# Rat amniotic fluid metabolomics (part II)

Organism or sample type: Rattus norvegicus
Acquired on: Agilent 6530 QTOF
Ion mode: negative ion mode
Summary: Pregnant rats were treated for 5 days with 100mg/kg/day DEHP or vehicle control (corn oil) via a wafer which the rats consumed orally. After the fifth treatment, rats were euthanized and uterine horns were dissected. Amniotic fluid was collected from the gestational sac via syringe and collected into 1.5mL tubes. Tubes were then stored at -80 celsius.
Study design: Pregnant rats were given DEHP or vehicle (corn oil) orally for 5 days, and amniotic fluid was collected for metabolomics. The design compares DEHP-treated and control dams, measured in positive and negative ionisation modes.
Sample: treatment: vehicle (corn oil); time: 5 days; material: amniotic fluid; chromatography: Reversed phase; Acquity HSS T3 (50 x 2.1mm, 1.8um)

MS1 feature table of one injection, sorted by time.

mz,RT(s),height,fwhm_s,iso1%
573.133,196,1.4e3,11,-
475.170,196,1.1e3,10,-
754.225,196,1.1e3,7,-
308.993,196,9.9e2,5,-
732.227,196,9.9e2,4,37
445.199,196,9.5e2,3,-
146.082,197,4.3e3,8,-
342.970,197,3.7e3,5,-
710.243,197,2.9e3,4,42
344.970,197,2.5e3,5,-
941.382,197,2.5e3,5,39
752.230,197,1.8e3,13,-
573.127,197,1.2e3,14,-
716.257,197,9.6e2,6,-
256.222,197,9.1e2,4,-
758.248,197,1.9e3,13,-
308.089,197,1.4e3,7,-
768.264,197,1.3e3,14,-
678.295,197,1.0e3,4,44
302.057,198,2.7e3,27,-
345.976,198,2.6e3,5,-
453.094,198,1.2e3,5,-
213.004,198,9.1e2,5,-
355.080,198,1.0e3,7,-
344.048,199,2.5e3,3,-
370.046,199,1.0e3,16,-
330.117,199,3.1e3,3,-
358.148,200,3.2e3,3,-
248.962,201,1.6e3,13,-
217.025,201,1.1e3,3,-
149.027,201,1.7e3,5,-
207.048,202,9.0e2,3,-
217.022,203,1.0e3,3,-
242.943,203,3.6e3,13,-
166.925,203,1.4e3,11,-
164.931,204,3.6e3,13,-
146.982,204,1.7e3,11,-
197.024,204,1.2e3,12,-
161.046,205,1.5e3,33,-
157.011,205,2.3e3,11,-
310.931,205,1.2e3,11,-
130.962,205,1.1e3,11,-
304.914,205,1.1e3,12,-
180.972,206,2.5e3,13,-
102.957,207,2.1e3,12,-
190.927,207,1.3e3,13,-
235.925,208,1.1e3,17,-
185.043,209,4.6e3,11,9
215.033,209,1.6e3,14,-
229.069,209,2.4e3,2,-
270.095,209,1.4e3,6,-
343.128,210,1.3e3,3,-
276.062,210,9.4e2,5,-
89.025,210,2.2e3,22,-
335.035,211,3.1e3,8,22
253.118,211,2.3e3,4,-
262.048,211,2.2e3,4,-
264.039,212,1.7e3,3,-
498.141,212,1.1e3,8,-
561.108,212,1.0e3,8,-
488.117,213,1.0e3,6,-
272.073,213,4.5e3,9,-
489.109,213,3.0e3,8,-
135.031,213,1.1e3,8,-
251.079,213,1.1e3,6,-
349.014,213,9.4e2,6,-
249.087,214,1.8e3,6,-
145.052,214,1.6e3,6,-
409.343,214,1.3e3,6,-
495.115,214,1.1e3,5,-
204.213,214,1.0e3,7,-
549.094,214,1.0e3,7,-
552.086,214,1.0e3,5,-
710.171,214,9.3e2,6,-
651.204,214,4.2e3,5,42
655.225,214,3.3e3,5,55
499.135,214,3.2e3,7,-
649.209,214,3.1e3,5,53
265.034,214,2.5e3,7,-
877.277,214,1.9e3,5,54
841.304,214,1.9e3,5,50
870.258,214,1.9e3,5,61
481.097,214,1.7e3,6,28
717.190,214,1.4e3,7,44
421.218,214,1.2e3,7,-
868.263,214,1.1e3,5,61
881.285,214,1.1e3,4,46
657.221,215,4.4e3,6,47
405.224,215,3.4e3,3,23
497.141,215,3.3e3,7,-
487.112,215,2.7e3,7,-
207.079,215,1.7e3,2,-
434.146,215,1.7e3,6,28
719.189,215,1.5e3,7,51
559.111,215,1.4e3,9,42
334.043,215,1.2e3,9,-
709.166,215,1.1e3,7,-
839.312,215,9.6e2,5,-
885.285,215,9.4e2,5,48
702.146,215,9.3e2,5,46
